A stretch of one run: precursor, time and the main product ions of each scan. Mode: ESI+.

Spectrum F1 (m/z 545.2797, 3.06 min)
m/z = 545.2786 435.1687 433.7965 379.1069 361.0833 229.0014 183.0413 165.0316 144.9449
Abund = 38 100 1 11 1 38 18 6 3

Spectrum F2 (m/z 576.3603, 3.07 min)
m/z = 531.2738 529.5838 411.1802 397.2015 307.1170 263.1266 235.1438 135.0811 133.0647 119.0856
Abund = 100 2 6 11 4 12 2 2 5 30

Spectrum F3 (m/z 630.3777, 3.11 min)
m/z = 630.3764 628.4021 628.3545 531.2760 529.5865 411.1759 397.2002 307.1172 279.1202 263.1279 261.1085 243.1077 237.1855 235.1544 235.1356 219.1732 133.0658 119.0850 100.1131 83.0868
Abund = 100 1 1 55 1 3 7 2 1 5 1 1 1 1 1 1 3 11 19 3

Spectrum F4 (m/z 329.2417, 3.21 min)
m/z = 329.2437 312.2923 270.1494 252.9957 250.9959 248.9244 176.9884 174.9904 98.9852 95.0853 80.9732 62.0614
Abund = 100 2 3 20 9 2 15 19 48 1 3 1

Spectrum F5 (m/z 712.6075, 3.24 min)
m/z = 652.5462 592.5272 428.2917 400.3024 368.2848 367.2807 308.2496 307.2498
Abund = 16 3 2 1 96 100 1 1

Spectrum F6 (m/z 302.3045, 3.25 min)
m/z = 302.3020 285.1804 285.1303 260.1651 243.1366 225.0891 163.0721 109.1025 59.0648
Abund = 100 7 7 7 25 18 31 4 12

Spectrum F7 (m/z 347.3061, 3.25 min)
m/z = 330.0118 329.2974 329.2231 255.2755 255.2598 254.2571 253.9973 253.2488 98.9973 98.9823 86.1096
Abund = 38 100 14 4 18 12 8 16 3 15 2

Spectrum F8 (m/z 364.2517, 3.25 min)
m/z = 347.3060 341.2405 329.2913 329.2525 328.2890 327.3013 323.2656 323.2271 255.2684 255.2507 254.2567 253.2522 149.0260 111.1145 83.0837 81.0694 71.0871 57.0767 57.0707
Abund = 34 5 53 4 3 2 2 100 9 2 3 6 1 1 1 3 3 1 2

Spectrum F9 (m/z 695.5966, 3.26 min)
m/z = 695.6066 635.4870 580.5450 580.5245 352.3292 351.3070 350.3062 329.2474
Abund = 11 2 3 3 1 100 7 2

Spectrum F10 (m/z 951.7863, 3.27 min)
m/z = 934.6069 891.7639 667.5196 607.4951 605.3900 383.2450 323.2294 323.2152 309.2289 309.2037
Abund = 1 16 100 17 1 2 2 3 2 1

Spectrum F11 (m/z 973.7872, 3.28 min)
m/z = 931.7418 913.7369 689.5024 629.4597 615.4645
Abund = 2 100 85 5 14

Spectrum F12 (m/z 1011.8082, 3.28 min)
m/z = 1008.4355 951.8013 951.7520 951.7042 727.5294 727.4512 705.4402 667.5633 667.5137 383.2398
Abund = 2 15 19 32 9 6 7 7 100 4

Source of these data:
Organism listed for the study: Homo sapiens
Title: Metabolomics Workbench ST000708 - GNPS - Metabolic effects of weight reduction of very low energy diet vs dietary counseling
